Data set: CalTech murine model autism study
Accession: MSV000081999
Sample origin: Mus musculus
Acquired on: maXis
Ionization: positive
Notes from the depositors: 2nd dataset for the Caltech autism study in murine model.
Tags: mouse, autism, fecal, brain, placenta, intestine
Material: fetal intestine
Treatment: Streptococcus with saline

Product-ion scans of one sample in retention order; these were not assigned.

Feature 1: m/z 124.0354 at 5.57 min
# ProductMz	height
113.9670	100.0
114.9683	73.3

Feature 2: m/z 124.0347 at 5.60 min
# ProductMz	height
84.9601	41.9
96.0463	83.9
112.0282	100.0

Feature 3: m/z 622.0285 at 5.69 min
# ProductMz	height
183.9875	3.7
245.9372	5.0
265.9442	3.5
269.9399	3.9
287.9457	4.7
289.9440	4.4
300.1353	3.7
308.9650	3.2
331.9574	5.4
351.9570	5.0
352.0299	4.1
391.9749	4.1
393.9315	3.7
393.9719	9.0
395.0358	3.3
395.4273	4.2
455.9448	3.7
456.1199	3.4
460.9180	3.9
475.9866	8.3
493.1020	5.0
495.5732	3.3
527.1462	3.5
540.0083	5.7
551.0317	3.8
558.0073	5.0
620.3611	4.6
622.0292	100.0

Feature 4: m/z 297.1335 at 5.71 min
# ProductMz	height
105.0364	6.3
107.0751	9.1
133.0631	100.0
134.0676	8.7
146.9958	4.7
149.1310	7.9
151.0402	7.1
186.9832	9.8
193.1652	14.6
202.9511	6.7
250.9800	16.1
254.9744	7.1
279.9974	8.7

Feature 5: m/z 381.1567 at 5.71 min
# ProductMz	height
113.0284	11.7
158.9123	9.2
159.0251	13.9
183.0995	16.1
190.9606	11.0
196.1192	10.3
211.0855	15.7
212.1015	10.6
213.1009	10.6
225.1012	16.1
227.1207	28.9
239.1180	8.8
241.1292	24.2
256.1082	8.4
256.2169	9.2
277.2228	9.5
281.1361	13.2
284.1137	14.6
285.1251	20.1
286.1319	20.1
287.1349	12.1
293.1444	100.0
299.1410	83.2
300.1407	39.6
336.2243	8.8
342.0975	9.9
345.1499	13.5
365.2934	10.6

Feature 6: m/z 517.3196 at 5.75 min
# ProductMz	height
137.1366	7.3
147.1140	4.4
159.1131	4.8
188.9226	4.4
201.1588	4.7
212.1441	4.1
213.1683	8.8
220.0110	4.1
228.9276	4.4
241.0535	5.1
270.2297	6.6
275.1408	7.0
293.0988	7.0
295.1170	4.3
365.3199	4.7
371.9427	4.5
383.3287	5.1
399.3279	6.9
404.8594	5.0
442.9085	4.4
463.2892	100.0
464.2925	22.7
465.2787	7.0
466.2803	6.9
478.1221	4.7
481.2959	56.3
482.3043	4.5
488.0022	4.7

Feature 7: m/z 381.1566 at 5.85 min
# ProductMz	height
85.0273	16.9
97.0330	13.9
159.0300	20.7
159.1631	19.5
188.0953	11.7
210.0679	13.5
211.0908	19.9
225.1117	13.5
238.7317	12.8
250.0111	14.3
263.1310	15.4
269.1286	24.4
281.1156	13.9
284.1416	24.4
285.1197	32.7
286.1100	12.0
287.1324	21.1
293.1399	40.6
299.1404	100.0
300.1487	12.8
307.2753	15.4
314.3547	12.4
329.0054	12.4
339.8650	13.9
343.2316	13.9
360.1330	12.4
363.1430	51.1
372.1508	36.1

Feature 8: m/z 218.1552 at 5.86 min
# ProductMz	height
120.0174	6.2
120.0446	41.6
121.0462	11.1
123.1193	4.1
158.0658	6.2
161.0591	5.4
165.0072	6.7
166.0083	8.0
170.0982	6.7
172.1107	6.5
175.0796	8.8
175.9110	7.5
180.9923	4.7
181.9645	7.0
188.1035	4.9
189.0070	4.9
191.0372	6.2
200.1454	5.4
201.1375	10.6
206.0053	10.3
209.9980	5.2
211.0068	5.7
213.0205	5.9
218.1570	100.0

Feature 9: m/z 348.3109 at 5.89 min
# ProductMz	height
88.0802	3.8
118.0852	2.8
119.9947	2.5
132.1062	2.5
133.0327	3.2
167.1061	3.8
183.0803	2.6
197.1012	2.8
201.0895	3.4
224.2310	2.5
233.1201	4.1
244.9959	3.8
246.9898	3.0
256.2674	36.4
257.2700	2.1
259.0367	3.0
264.9392	4.1
268.2537	3.0
269.9999	3.2
288.9662	3.6
291.0581	2.6
300.2886	6.7
301.3059	2.5
303.0206	3.4
330.2961	3.6
336.2134	2.8
346.2887	3.7
348.3109	100.0

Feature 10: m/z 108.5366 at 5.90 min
# ProductMz	height
77.9993	97.0
87.0052	34.8
93.0217	62.1
95.0107	100.0
104.0134	30.3
104.1313	19.7

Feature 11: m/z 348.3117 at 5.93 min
# ProductMz	height
86.0587	5.9
89.0535	4.5
104.0695	11.5
118.9176	3.8
132.0992	3.4
154.0645	5.7
167.0225	3.4
169.0176	4.3
175.0473	8.3
187.0724	4.5
192.1802	5.7
199.0618	3.9
221.0847	3.2
227.0669	3.9
236.0988	5.0
256.2613	19.4
260.1440	7.2
263.0166	4.7
267.1146	3.6
283.9833	4.5
300.2905	10.2
304.9785	4.7
308.8752	3.8
311.9600	4.8
325.9781	5.0
328.9026	3.8
333.2996	5.4
348.3106	100.0

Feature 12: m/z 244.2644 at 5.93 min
# ProductMz	height
78.9629	4.7
160.0306	6.7
177.0617	9.3
189.1086	6.4
202.0007	8.1
215.0559	7.6
236.9373	9.6
244.2614	100.0

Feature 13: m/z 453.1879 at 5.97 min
# ProductMz	height
135.0777	6.7
140.0689	13.1
158.9272	5.6
172.9510	5.3
251.0744	10.1
253.9090	6.1
268.8069	5.1
276.8519	5.6
299.1388	5.9
303.9861	7.7
310.9948	8.8
322.9921	5.9
339.9421	6.1
348.9445	6.1
360.9718	5.6
379.2015	5.6
384.1310	6.4
386.8748	6.9
388.1461	10.4
393.1338	5.3
396.0044	5.1
403.0483	6.4
429.0548	7.2
430.1146	9.3
434.2094	5.1
450.0278	5.3
450.9684	5.1
453.1842	100.0

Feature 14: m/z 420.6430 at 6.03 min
# ProductMz	height
227.1227	10.1
270.1299	5.6
272.1459	8.1
282.1115	18.2
287.1377	25.8
299.0762	5.6
299.1396	100.0
300.1461	17.8
301.0934	14.1
302.9028	6.3
319.0971	6.2
321.1197	5.6
325.0822	15.7
328.2646	5.6
329.1497	7.4
333.1033	7.8
341.1440	7.1
342.1292	9.0
343.0987	35.3
343.1467	5.6
344.0847	7.2
355.0885	9.5
361.1076	9.5
369.1158	11.5
397.1101	9.9
400.1272	14.8
409.1351	25.8
410.1431	6.2

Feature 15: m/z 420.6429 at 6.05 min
# ProductMz	height
100.0839	12.0
211.1243	16.6
243.0902	11.0
252.1240	10.0
266.9792	11.6
283.0772	11.0
287.1385	35.5
299.1431	100.0
300.1688	12.0
301.0917	17.6
303.0451	10.6
316.1180	14.6
319.0905	16.9
329.1526	13.6
333.0750	12.0
343.0709	22.9
343.1008	23.9
344.0945	19.9
355.0952	14.0
357.1101	15.6
361.1030	37.5
362.0949	13.0
367.0833	10.3
385.1178	11.3
389.0033	15.9
400.1375	16.9
409.1303	13.6
418.2152	12.6

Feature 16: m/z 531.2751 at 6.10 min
# ProductMz	height
111.0449	2.3
118.0869	4.3
119.0855	100.0
120.0887	10.1
133.0642	12.2
135.0817	3.4
263.1293	13.7
307.1189	2.6
397.2029	6.0
398.2040	2.7
411.1818	2.7
531.2764	29.8

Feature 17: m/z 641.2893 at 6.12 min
# ProductMz	height
119.0852	21.7
144.0283	4.0
166.0409	3.7
175.0444	3.6
187.0771	15.8
203.0227	4.8
227.0887	4.0
233.0748	22.5
236.0895	6.0
242.0777	4.2
257.0399	3.6
272.0922	3.4
289.2549	3.4
300.1128	30.7
309.1245	4.9
367.1484	15.7
367.6569	4.3
391.1074	5.4
434.1873	100.0
434.6870	87.2
435.1917	18.4
435.6945	5.5
437.1919	4.5
463.3217	4.5
471.1717	5.2
513.1797	4.1
525.1815	3.1
639.3452	3.4

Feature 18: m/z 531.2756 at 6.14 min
# ProductMz	height
95.0840	8.2
118.0628	6.5
118.0843	21.8
119.0554	6.8
119.0866	100.0
120.0904	19.8
131.0080	7.4
133.0652	51.6
133.0965	11.9
136.0857	10.8
235.1541	7.9
255.0085	6.8
262.9766	10.5
263.0215	6.8
300.0763	7.1
355.0547	8.8
393.2497	7.1
412.0585	7.6
415.2258	10.5
435.6559	10.2
437.1928	54.4
442.1253	7.4
466.4870	7.9
467.0045	7.1
483.0033	7.1
510.5078	6.8
528.4473	9.4
531.2699	28.3

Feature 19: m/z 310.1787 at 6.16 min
# ProductMz	height
97.9824	6.5
136.0016	5.8
140.0718	6.8
150.0305	6.5
154.0296	7.2
200.1405	3.4
201.0478	8.9
214.9917	6.5
223.0501	3.9
224.9813	4.1
250.9357	5.3
263.8799	2.7
265.0174	5.1
267.9809	3.4
279.2335	5.1
281.0906	4.1
282.9957	8.0
289.1572	6.8
304.8143	3.1
307.0728	6.8
308.0726	7.7
308.2322	4.1
310.1796	100.0

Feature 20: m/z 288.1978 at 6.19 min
# ProductMz	height
83.0848	18.4
88.0768	10.9
104.0685	8.2
105.0008	16.0
125.0913	8.6
125.8640	11.3
170.9968	9.0
184.2069	34.4
185.0874	10.9
185.9232	15.6
199.1601	8.2
214.1172	12.1
220.9395	10.2
222.9739	8.6
228.8653	8.2
242.1911	29.3
245.0973	11.7
259.0285	10.2
268.2704	39.5
268.3121	11.7
270.2757	13.7
270.3036	8.6
271.1539	9.8
271.1788	9.0
276.0645	10.5
286.2447	21.9
286.2724	57.0
288.2020	100.0

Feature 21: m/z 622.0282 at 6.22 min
# ProductMz	height
113.0565	3.3
131.0496	3.2
184.9232	4.1
212.9184	10.8
225.9416	3.7
226.9787	4.1
228.9808	3.3
259.0027	3.1
263.9693	3.2
289.9461	6.1
312.2304	3.1
326.9593	3.2
348.1991	3.3
374.0146	3.5
412.0128	6.1
429.0965	4.4
455.9904	5.4
476.0063	6.8
477.9800	4.6
479.9990	3.1
496.2155	4.0
519.4305	3.1
532.0254	3.1
538.8605	3.6
558.0144	4.6
618.6566	3.2
620.3831	3.5
622.0284	100.0

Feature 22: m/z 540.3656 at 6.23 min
# ProductMz	height
86.0984	8.9
104.1057	21.4
119.0884	24.8
172.0974	10.9
184.0741	73.6
185.1277	9.2
241.9078	8.9
246.0821	9.6
299.1313	11.2
339.2857	9.9
340.0773	10.9
362.9688	8.9
395.4871	14.9
403.4864	11.2
405.1887	10.6
406.9739	10.2
457.9006	12.5
496.7533	9.9
498.4988	19.1
507.5002	13.5
510.0015	31.0
511.1226	11.9
519.0108	21.4
519.9318	9.6
522.3371	12.2
537.3679	14.2
538.3444	70.0
540.3634	100.0

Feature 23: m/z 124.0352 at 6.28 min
# ProductMz	height
84.9568	48.0
91.0274	100.0

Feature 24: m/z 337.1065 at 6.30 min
# ProductMz	height
84.0500	7.8
129.0658	11.9
145.1049	7.8
191.1095	10.8
200.0247	7.8
222.1263	10.4
246.9230	6.3
250.0092	7.4
256.9238	7.4
258.9911	11.9
264.9075	8.6
264.9423	7.4
277.1294	10.8
288.1239	8.2
295.1538	8.6
303.0925	7.4
327.9692	7.4
335.2292	23.4
337.1056	100.0

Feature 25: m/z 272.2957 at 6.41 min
# ProductMz	height
85.1008	100.0
139.0307	67.4
142.0485	67.4
147.9962	60.9
148.0414	52.2
163.0260	56.5
166.0970	89.1
184.9868	78.3
185.0139	50.0
206.0685	60.9
226.2179	63.1
237.2136	23.9
253.1106	71.7
254.1304	84.8
260.0066	76.1

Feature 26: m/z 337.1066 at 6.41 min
# ProductMz	height
82.9472	10.4
126.0157	10.1
151.0315	5.7
153.0046	6.3
157.0312	8.5
165.0836	7.2
184.0159	10.4
190.9638	6.9
192.9300	9.7
206.0310	10.4
226.0874	5.3
239.0436	6.6
251.0038	10.7
266.9530	7.9
279.2013	6.6
291.1468	10.4
296.0557	6.9
297.1872	6.0
306.9541	6.9
311.9930	7.2
316.9872	6.9
319.1449	7.6
319.1915	5.7
331.1635	5.0
335.2143	7.6
337.1050	100.0

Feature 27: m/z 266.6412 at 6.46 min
# ProductMz	height
87.0940	21.5
97.0672	23.7
112.9928	39.8
118.9210	80.7
124.9919	21.5
130.9974	28.0
137.0835	38.7
146.9945	30.1
150.0205	19.4
165.0082	24.7
184.0765	45.2
187.1419	45.2
190.9644	30.1
197.0127	24.7
197.0628	28.0
213.0851	24.7
216.9737	43.0
226.2407	18.3
227.0114	24.7
228.9953	36.5
240.0420	32.3
240.0975	100.0
241.1078	87.1
242.1088	28.0
259.1269	31.2

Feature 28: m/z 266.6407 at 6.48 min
# ProductMz	height
104.1077	13.2
118.9217	36.1
125.0001	39.6
127.1099	19.4
130.0253	20.1
139.1113	19.4
151.0163	18.8
159.0015	16.7
161.8451	13.9
162.9418	16.0
172.9549	15.3
177.0486	15.3
179.0179	26.4
181.0255	16.0
184.0750	40.3
190.9402	16.0
206.0523	18.1
207.0544	21.5
218.8084	36.1
224.1072	18.8
227.0583	16.7
230.0114	25.0
236.2422	31.2
240.1028	100.0
243.9521	16.7

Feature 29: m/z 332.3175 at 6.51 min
# ProductMz	height
102.8950	5.7
122.0828	16.4
131.9369	5.5
161.1395	5.3
173.1317	6.6
207.1369	4.3
208.9781	4.9
220.9642	5.7
223.1685	3.7
230.8945	5.7
258.9936	4.9
259.0255	4.9
264.9645	4.9
265.0632	4.3
266.1656	4.3
281.9976	6.0
283.0004	4.3
290.0145	5.8
295.1811	3.9
297.1337	5.1
298.0912	6.4
299.1532	3.7
305.1159	6.0
307.1311	4.1
310.9503	3.9
330.2101	5.3
330.2990	7.2
332.3195	100.0

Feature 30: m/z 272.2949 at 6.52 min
# ProductMz	height
88.0741	4.9
112.1067	5.4
112.9889	5.7
114.1437	3.9
131.0013	9.6
139.0364	13.7
139.1099	6.5
140.0590	4.9
150.0908	5.2
176.1414	4.1
201.1036	3.4
201.1630	5.7
206.9118	4.9
211.0199	7.2
211.9831	8.5
222.1604	8.3
241.1003	4.7
241.1353	6.7
248.1360	7.5
248.1587	6.5
251.0576	8.8
252.0819	8.3
255.0536	6.5
256.0105	6.5
260.0404	6.7
269.2686	7.5
270.1864	10.6
272.2938	100.0

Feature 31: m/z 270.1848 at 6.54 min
# ProductMz	height
119.0171	4.5
133.9834	3.5
134.0998	4.8
156.0899	3.7
161.1198	4.8
173.0762	6.5
178.1504	6.1
190.0432	5.2
192.9590	5.4
215.1671	5.0
217.8842	4.8
219.0681	5.6
222.9539	4.8
225.0071	6.1
228.1801	5.6
228.9724	5.6
229.0402	4.5
239.1360	5.2
240.1412	14.9
242.1267	4.5
248.1515	14.5
251.2015	5.0
254.1580	4.3
255.0400	4.5
257.1266	4.8
260.0320	3.9
264.0194	6.3
270.1833	100.0

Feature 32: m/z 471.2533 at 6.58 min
# ProductMz	height
104.1022	6.2
120.9608	9.4
136.9330	6.7
172.9597	8.9
190.9712	6.7
192.9539	6.2
195.0048	21.2
242.9742	6.5
301.1105	12.5
308.9207	6.7
311.1927	8.4
311.2532	23.6
312.1702	9.1
320.2470	7.5
329.2001	8.4
352.2613	8.2
369.1970	7.9
378.0910	7.0
409.1884	8.9
429.1346	10.3
431.2171	100.0
432.2338	17.1
440.7264	10.6
443.2725	7.5
447.1822	27.6
448.1909	16.3
449.2002	10.8
471.2500	40.4

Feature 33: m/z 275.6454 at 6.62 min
# ProductMz	height
81.0689	32.5
86.0986	34.4
121.0990	13.2
131.0013	12.7
154.9429	18.9
156.9851	21.7
167.0340	13.7
169.0286	12.3
184.0770	89.2
198.2325	12.3
210.9659	16.0
212.0959	18.4
214.9403	56.6
215.9480	11.8
219.2123	12.3
229.9944	12.3
237.2267	12.3
240.1031	100.0
241.1048	29.2
246.1101	15.1
253.0990	16.0
254.9911	11.8
256.0029	29.7
266.1268	12.7
274.0153	43.4
274.1088	12.3

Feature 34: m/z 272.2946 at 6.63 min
# ProductMz	height
79.0539	1.5
85.1027	1.2
116.9614	1.9
137.1338	1.5
147.8774	1.6
151.9173	1.6
164.9789	1.8
165.0332	1.8
184.0732	4.3
196.9279	1.5
198.9733	2.1
214.1557	2.0
217.0700	2.2
226.9356	0.9
228.9775	1.2
231.1338	2.4
235.1970	1.4
237.2217	1.2
240.1015	4.1
240.9539	1.5
252.9577	1.5
255.1625	1.3
256.0042	5.6
265.1345	1.8
266.1220	2.3
272.2950	100.0

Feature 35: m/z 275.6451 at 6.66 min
# ProductMz	height
79.0538	42.8
97.1013	41.6
113.0605	58.4
124.9923	53.2
131.0834	44.2
135.1136	31.2
149.1306	41.6
166.0254	33.8
167.0451	41.6
171.0287	40.3
203.1085	32.5
210.9664	39.0
215.9524	32.5
219.2080	31.2
228.9870	64.9
237.0871	50.6
240.0980	41.6
252.9630	36.4
255.1171	39.0
256.0018	100.0
260.9765	36.4
264.1331	61.0
265.1220	71.4
265.8200	49.3
266.1234	80.5
273.3034	32.5
274.0130	59.7
274.0476	31.2

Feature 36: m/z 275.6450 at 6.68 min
# ProductMz	height
83.0752	31.5
104.1072	31.5
143.0046	30.4
162.9222	33.7
179.0290	45.7
184.0708	46.7
210.9628	29.3
213.0525	31.5
214.9455	35.9
216.9421	27.2
230.9619	32.6
230.9860	30.4
240.0963	59.8
241.0195	30.4
244.0744	34.8
250.7965	46.7
255.0978	28.3
256.0068	48.9
256.9998	42.4
264.1207	51.1
265.1173	56.5
266.1221	28.3
267.3270	37.0
270.9691	48.9
273.0316	30.4
274.1334	100.0

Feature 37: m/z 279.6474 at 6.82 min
# ProductMz	height
86.1004	21.5
95.0524	19.9
98.9794	18.2
104.1040	15.5
106.0447	17.7
124.9990	48.1
125.0588	14.9
135.9322	20.4
136.9045	16.6
136.9348	13.3
147.0784	14.4
149.0153	35.9
154.9418	14.4
184.0744	40.9
199.9802	17.1
222.1223	39.2
240.1019	100.0
240.8473	15.5
243.0225	13.3
244.9890	18.8
246.9920	17.7
255.0044	18.2
258.0137	18.8
259.0219	12.2
261.1111	21.0
269.9901	22.1
270.1472	17.7
278.0856	14.4

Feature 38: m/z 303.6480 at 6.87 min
# ProductMz	height
86.0950	38.4
88.0361	38.4
89.0602	46.6
104.1061	34.3
109.1016	63.0
113.0591	41.1
118.9192	64.4
122.0821	35.6
125.0002	54.8
135.8698	46.6
136.9336	63.0
149.0317	37.0
154.9481	43.9
159.1154	43.9
169.0156	49.4
172.9524	72.6
175.1452	43.9
184.0705	80.9
190.9585	58.9
201.1563	34.3
240.1003	60.3
255.9950	34.3
258.8428	39.7
261.1111	100.0
268.0172	35.6
284.2993	72.6
285.1981	49.4
285.2953	38.4

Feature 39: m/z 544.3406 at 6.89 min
# ProductMz	height
98.9839	8.4
104.1055	9.6
124.9996	14.0
140.0676	9.0
173.0197	12.8
184.0751	100.0
185.0737	8.6
203.1788	7.1
257.9820	6.9
270.2210	6.9
296.2441	9.0
361.2038	8.4
361.2739	20.1
367.1895	7.7
399.2677	12.1
408.0227	7.3
441.2400	6.9
455.2090	9.2
473.2008	9.8
487.2346	11.5
497.2076	8.8
498.4979	12.6
505.2422	10.2
507.5078	11.1
509.9952	8.8
528.2711	13.2
541.2624	7.3
544.3372	67.0

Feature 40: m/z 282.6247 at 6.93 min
# ProductMz	height
85.1023	19.4
88.0358	22.6
118.9145	13.5
131.0851	13.5
133.0669	12.9
134.1022	12.9
136.9301	71.6
149.1357	14.2
150.0394	21.3
154.9418	30.3
155.9884	13.5
169.0544	12.9
172.9501	100.0
174.9484	14.2
190.9643	27.1
192.0458	14.8
203.0007	16.8
205.0258	22.6
207.0751	18.1
209.0892	14.2
210.9741	29.7
212.9401	13.5
228.9802	14.8
243.0823	15.5
243.1353	15.5
253.0536	14.8
281.1152	16.8

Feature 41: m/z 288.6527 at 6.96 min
# ProductMz	height
86.0943	66.4
91.0560	30.8
93.0669	39.4
95.0836	28.9
99.1332	39.4
104.1087	57.7
105.1160	38.5
107.0775	27.9
125.0016	58.6
136.9327	47.1
166.0163	26.0
181.0300	26.9
184.0722	100.0
184.1199	26.9
190.9644	41.4
210.0339	28.9
216.9821	71.1
228.9903	27.9
240.0965	90.4
254.9950	43.3
258.0455	26.0
261.0923	34.6
272.1384	28.9
276.1378	26.9
287.1420	66.4

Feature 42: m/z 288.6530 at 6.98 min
# ProductMz	height
81.0714	47.4
90.9788	31.9
124.9975	38.8
136.9321	62.1
151.9958	27.6
168.0174	24.1
172.9554	37.1
173.0286	37.9
184.0711	100.0
190.9649	31.0
198.9635	41.4
199.9485	34.5
216.9876	37.9
228.9784	60.4
236.9889	31.9
239.0688	25.9
240.0379	24.1
240.0955	42.2
241.1019	27.6
244.2729	27.6
252.2047	25.9
256.0034	37.9
266.1356	27.6
272.0194	36.2
280.1508	32.8

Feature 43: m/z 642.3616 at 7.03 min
# ProductMz	height
135.1161	2.6
152.0712	3.1
188.0920	7.7
220.0376	9.0
268.0582	4.8
286.0694	6.8
304.0797	17.0
339.2905	100.0
340.2932	26.0
341.2935	5.8
558.3214	3.9
606.3406	7.3
624.3527	14.4
642.3630	62.8

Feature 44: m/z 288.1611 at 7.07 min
# ProductMz	height
85.1003	10.7
86.0789	10.7
86.0969	14.9
104.1050	21.7
118.9191	24.9
125.0001	18.4
127.1521	11.3
136.9322	22.3
154.9421	11.3
156.9892	13.3
162.9496	14.2
172.9491	23.0
184.0750	100.0
198.9682	13.6
216.9785	30.7
228.9757	9.7
240.0993	73.8
241.1248	13.6
241.9843	10.0
258.0342	23.0
268.0956	13.6
268.1508	57.9
270.2797	13.3
276.8399	10.0
277.1581	52.7
278.1255	12.0
283.0895	10.0
286.1611	40.1

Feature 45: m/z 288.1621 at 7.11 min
# ProductMz	height
88.0383	51.1
125.0036	20.2
136.9311	38.7
154.9414	19.3
169.1976	10.3
170.0909	12.7
172.9528	12.1
184.0712	54.4
185.0758	15.4
190.9695	9.1
210.9673	21.8
214.1613	9.4
216.9754	18.1
228.9807	27.5
239.2342	14.8
240.1013	100.0
247.0223	9.7
268.1524	13.0
268.7239	9.1
276.7043	9.7
277.0498	10.3
277.1564	33.2
277.3377	9.1
278.1284	10.3
279.1489	13.3
280.9372	10.3
284.1844	9.1
286.1637	42.9

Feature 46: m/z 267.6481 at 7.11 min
# ProductMz	height
86.0958	18.2
88.0325	12.8
95.0846	11.8
112.9943	22.5
118.9213	33.7
125.0008	15.5
136.9284	24.6
152.0444	18.2
154.9413	16.0
162.9457	12.3
172.9479	24.1
180.9531	27.3
181.0271	20.8
184.0742	100.0
185.0779	12.3
189.0122	18.7
190.9632	40.1
198.9682	27.8
216.9806	24.1
224.1018	14.4
228.9777	35.8
229.9759	12.3
240.0994	81.8
243.0505	11.8
246.9851	26.7
249.8674	13.4
255.9353	13.4
258.0455	20.8

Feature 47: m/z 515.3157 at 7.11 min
# ProductMz	height
86.0962	32.9
104.1093	13.7
125.0018	6.2
131.1033	6.6
136.9284	7.3
140.0691	22.1
146.9605	6.9
146.9812	45.0
172.9495	11.3
184.0722	100.0
239.2389	13.0
240.1012	15.0
278.9394	8.1
313.2748	91.7
314.2763	27.3
441.4012	6.2
449.1891	38.8
459.2501	52.3
460.2614	7.9
463.7484	9.3
464.2731	12.3
467.2097	21.9
473.2602	7.4
496.3359	17.0
497.3438	17.7
498.2865	6.2
506.2180	10.3
515.3134	99.3

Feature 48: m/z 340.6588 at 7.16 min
# ProductMz	height
81.0743	25.4
86.0582	34.6
130.0576	25.4
136.9321	46.1
154.9450	46.1
163.1481	21.5
163.9138	26.9
172.9588	21.5
190.9653	50.0
210.9659	28.5
213.9702	21.5
217.9966	24.6
228.9777	40.0
239.9039	26.1
239.9970	70.8
246.9879	46.1
254.0036	23.8
258.0075	59.2
260.1350	27.7
272.0111	50.8
294.2727	21.5
314.0334	56.9
319.1155	33.8
321.1378	26.1
322.6623	23.1
331.6552	100.0
340.6560	96.9

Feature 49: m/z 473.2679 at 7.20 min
# ProductMz	height
136.9331	18.3
169.0771	8.7
185.0802	13.6
195.0062	13.6
239.1826	6.8
252.9208	7.4
258.0445	7.9
265.1604	9.0
291.1216	9.3
300.2578	8.2
308.9441	7.9
313.2708	28.3
346.3337	7.1
362.1073	8.4
364.9698	8.2
382.9703	7.4
413.2504	8.4
415.2186	33.5
430.1125	7.4
433.2325	100.0
434.2284	18.3
441.2650	8.7
442.7448	12.0
449.2050	12.8
464.7408	7.6
470.3508	9.8
470.3855	10.1
473.2704	36.2

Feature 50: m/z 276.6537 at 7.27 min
# ProductMz	height
81.0696	43.2
83.0825	35.1
118.9188	83.8
136.9295	40.6
139.0304	36.5
147.1162	32.4
150.0372	40.6
154.9428	100.0
158.0451	41.9
172.9543	64.8
182.9589	43.2
184.0694	55.4
190.9772	36.5
192.0468	31.1
197.0004	43.2
198.9688	50.0
199.9348	36.5
217.9889	31.1
221.1210	33.8
228.9688	32.4
239.2333	44.6
240.0314	27.0
258.2324	32.4
267.7826	28.4
272.7967	45.9

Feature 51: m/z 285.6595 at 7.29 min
# ProductMz	height
95.0866	49.3
118.9232	30.1
123.0778	37.0
125.0042	41.1
131.0033	68.5
136.9294	64.4
139.0046	37.0
148.1066	82.2
166.0623	35.6
167.0459	38.4
172.9464	67.1
174.9663	45.2
177.1333	38.4
184.0735	100.0
185.0734	39.7
198.9698	65.8
210.9561	34.3
212.9794	30.1
216.9842	35.6
217.9844	30.1
221.9795	31.5
228.9837	53.4
244.9530	35.6
268.1451	38.4
268.3001	47.9
275.7191	50.7
276.8297	41.1
277.1453	41.1
